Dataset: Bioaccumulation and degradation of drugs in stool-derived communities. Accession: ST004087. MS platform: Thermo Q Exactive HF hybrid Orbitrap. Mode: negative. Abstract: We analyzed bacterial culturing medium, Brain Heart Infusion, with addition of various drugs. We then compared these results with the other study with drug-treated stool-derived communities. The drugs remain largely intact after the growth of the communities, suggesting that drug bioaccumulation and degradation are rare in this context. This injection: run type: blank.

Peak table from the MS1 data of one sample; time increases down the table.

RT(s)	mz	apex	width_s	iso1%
108	265.1480	2.9e4	5	-
108	145.0135	2.8e4	6	-
108	187.0608	7.8e4	7	-
108	118.0402	2.5e4	9	-
108	429.0198	2.5e4	2	-
108	417.0372	2.5e4	3	-
108	139.9862	2.5e4	8	-
108	104.0200	2.4e4	5	-
108	251.0592	2.3e4	5	-
108	139.0005	2.3e4	2	-
108	427.0224	2.2e4	3	-
109	285.1262	4.9e4	3	-
109	190.8815	4.8e4	5	-
109	184.9926	3.3e4	14	-
109	229.0099	3.3e4	4	-
109	405.0175	2.8e4	11	-
109	295.0412	2.4e4	7	-
109	101.9329	2.4e4	4	-
109	250.8842	2.2e4	5	-
109	203.1595	1.5e5	3	-
109	145.0863	3.4e4	13	-
109	173.1178	2.8e4	2	-
109	357.0002	2.5e4	3	-
109	379.0397	2.5e4	3	-
109	307.0204	3.0e4	3	-
109	271.0015	2.8e4	6	-
109	184.0069	2.6e4	5	-
109	196.0221	2.4e4	2	-
109	151.0006	2.1e4	4	-
110	127.0142	3.2e4	10	-
110	337.8615	2.5e4	4	-
110	289.8854	2.3e4	2	-
110	188.8612	2.3e4	5	-
110	411.0292	2.1e4	5	-
110	178.9037	2.9e4	7	-
110	187.9283	2.9e4	5	-
110	157.0501	2.5e4	4	-
110	363.8757	2.4e4	1	-
110	388.8417	8.6e4	35	-
110	194.9050	7.9e4	41	-
110	190.9774	5.0e4	7	-
110	338.8404	3.7e4	36	-
110	454.8288	3.0e4	13	-
110	187.0020	2.4e4	2	-
110	333.0010	2.3e4	2	-
110	381.0359	2.1e4	3	-
110	112.9894	6.6e4	12	-
110	194.9239	5.4e4	39	-
110	482.7894	3.3e4	8	-
110	109.0287	2.4e4	15	-
111	116.9201	2.8e4	16	-
111	260.9704	5.7e4	6	-
111	393.0193	2.8e4	4	-
111	358.8464	4.4e4	37	-
111	321.8722	2.3e4	1	-
111	99.0443	4.0e4	8	-
112	173.1039	3.7e4	21	-
112	143.0706	3.0e4	28	-
112	103.9757	2.2e4	3	-
112	305.0060	2.1e4	4	-
112	128.0092	7.0e4	4	-
112	399.0100	3.0e4	8	-
112	127.0029	2.5e4	9	-
112	419.0164	2.3e4	4	-
112	250.9415	3.4e4	3	-
112	123.9013	2.8e4	6	-
112	214.9259	2.2e4	1	-
112	248.9219	2.1e4	3	-
112	90.9876	7.3e4	2	-
112	384.8460	7.0e4	37	-
112	387.8424	6.0e4	36	-
112	105.0184	3.0e4	16	-
112	294.8308	2.7e4	2	-
112	387.0105	2.5e4	5	-
112	337.0126	2.5e4	6	-
112	169.0865	2.4e4	5	-
112	187.0418	2.1e4	3	-
112	435.0277	2.1e4	3	-
113	215.0092	3.2e4	8	-
113	108.0447	2.6e4	7	-
113	203.0133	2.5e4	4	-
113	199.0222	2.5e4	4	-
113	186.0768	2.4e4	2	-
113	74.0238	2.4e4	4	-
113	502.7611	3.6e4	12	-
113	238.9146	3.5e4	5	-
113	150.9150	3.2e4	33	-
113	351.0451	3.1e4	13	-
113	269.0226	2.9e4	6	-
113	126.0189	2.6e4	6	-
113	229.0094	2.2e4	2	-
114	486.7664	5.5e4	35	-
114	94.0290	4.3e4	13	-
114	341.0257	2.4e4	5	-
114	88.0079	2.1e4	2	-
114	214.0707	2.1e4	5	-
114	130.1136	3.1e4	31	-
114	301.0482	2.8e4	2	-
114	367.0217	2.6e4	3	-
114	104.9530	2.5e4	2	-
114	291.0291	2.5e4	3	-
114	92.0245	2.2e4	4	-
114	263.0349	2.1e4	5	-
114	188.9125	2.1e4	4	-
114	153.0299	2.9e4	10	-
114	185.0815	2.7e4	6	-
114	190.8782	4.6e4	2	-
114	404.8465	3.8e4	9	-
114	334.9974	3.3e4	10	-
114	379.0401	2.7e4	10	-
114	157.0501	2.4e4	2	-
114	488.7660	2.1e4	2	-
114	375.0280	3.0e4	8	-
114	447.0280	2.9e4	4	-
114	271.0014	2.8e4	4	-
114	329.0066	2.7e4	5	-
114	313.0120	2.6e4	6	-
114	368.9996	2.3e4	4	-
114	361.0125	2.2e4	3	-
114	411.0290	2.1e4	3	-
115	335.0145	2.9e4	5	-
115	233.9359	2.6e4	5	-
115	164.9999	2.5e4	3	-
115	407.0172	2.4e4	2	-
115	159.0293	2.3e4	2	-
115	145.0136	2.2e4	6	-
115	200.0925	2.2e4	5	-
115	190.8810	4.4e4	4	-
115	143.0343	3.7e4	10	-
115	227.1036	2.8e4	6	-
115	431.0162	2.6e4	5	-
115	311.1037	5.1e4	2	-
115	151.0255	3.8e4	2	-
115	184.0069	3.0e4	10	-
115	315.0102	3.0e4	2	-
115	187.9284	2.6e4	7	-
115	357.0004	2.3e4	3	-
115	419.0167	2.3e4	2	-
115	401.0062	2.2e4	1	-
116	177.0624	1.7e5	2	-
116	260.1063	3.2e4	1	-
116	195.8106	2.7e4	1	-
116	151.0006	2.3e4	4	-
116	101.9329	2.1e4	2	-
116	157.0361	5.1e4	2	-
116	245.0503	4.4e4	2	-
116	167.0336	3.1e4	2	-
116	118.9918	3.1e4	7	-
116	85.0035	2.9e4	5	-
116	197.8076	2.8e4	1	-
116	185.0064	2.6e4	3	-
116	243.0064	2.6e4	2	-
116	248.9990	2.3e4	2	-
116	555.2207	4.7e4	4	-
116	102.9327	2.3e4	2	-
116	187.0020	2.3e4	3	-
116	451.0398	2.1e4	2	-
116	497.1679	7.6e4	5	30
116	148.9182	5.0e4	28	-
116	194.0818	3.0e4	5	-
117	248.0801	1.2e5	3	32
117	419.0331	2.7e4	18	-
117	317.0430	2.7e4	8	-
117	365.0078	2.6e4	6	-
117	214.9259	2.4e4	2	-
117	114.9333	4.0e4	38	-
117	251.0145	2.6e4	3	-
117	335.8619	2.6e4	5	-
117	283.0018	2.9e4	9	-
117	188.9413	2.9e4	6	-
117	240.1036	2.8e4	2	-
117	280.9159	2.7e4	4	-
118	113.0068	2.1e5	4	-
118	112.9892	6.5e4	4	-
118	190.9753	5.0e4	7	-
118	210.9312	2.4e4	3	-
118	175.9807	1.0e5	26	-
118	361.0124	3.0e4	2	-
118	126.0301	3.0e4	3	-
118	359.0165	2.4e4	11	-
118	327.0106	2.4e4	2	-
118	226.9783	2.2e5	26	-
118	72.9922	1.0e5	39	-
118	100.0031	9.2e4	36	-
118	234.0342	4.0e4	6	-
118	263.0144	3.4e4	4	-
118	149.9938	3.0e4	7	-
118	65.0136	2.9e4	3	-
118	229.0095	2.8e4	2	-
118	337.0122	2.7e4	4	-
118	377.0441	2.5e4	7	-
118	256.9207	2.5e4	2	-
118	190.9931	2.3e4	4	-
118	377.0243	2.2e4	2	-
118	146.0244	2.1e4	2	-
119	285.0309	8.5e4	11	-
119	155.8736	3.4e4	9	-
119	244.9855	3.3e4	7	-
119	223.9084	3.3e4	26	-
119	274.9963	2.9e4	12	-
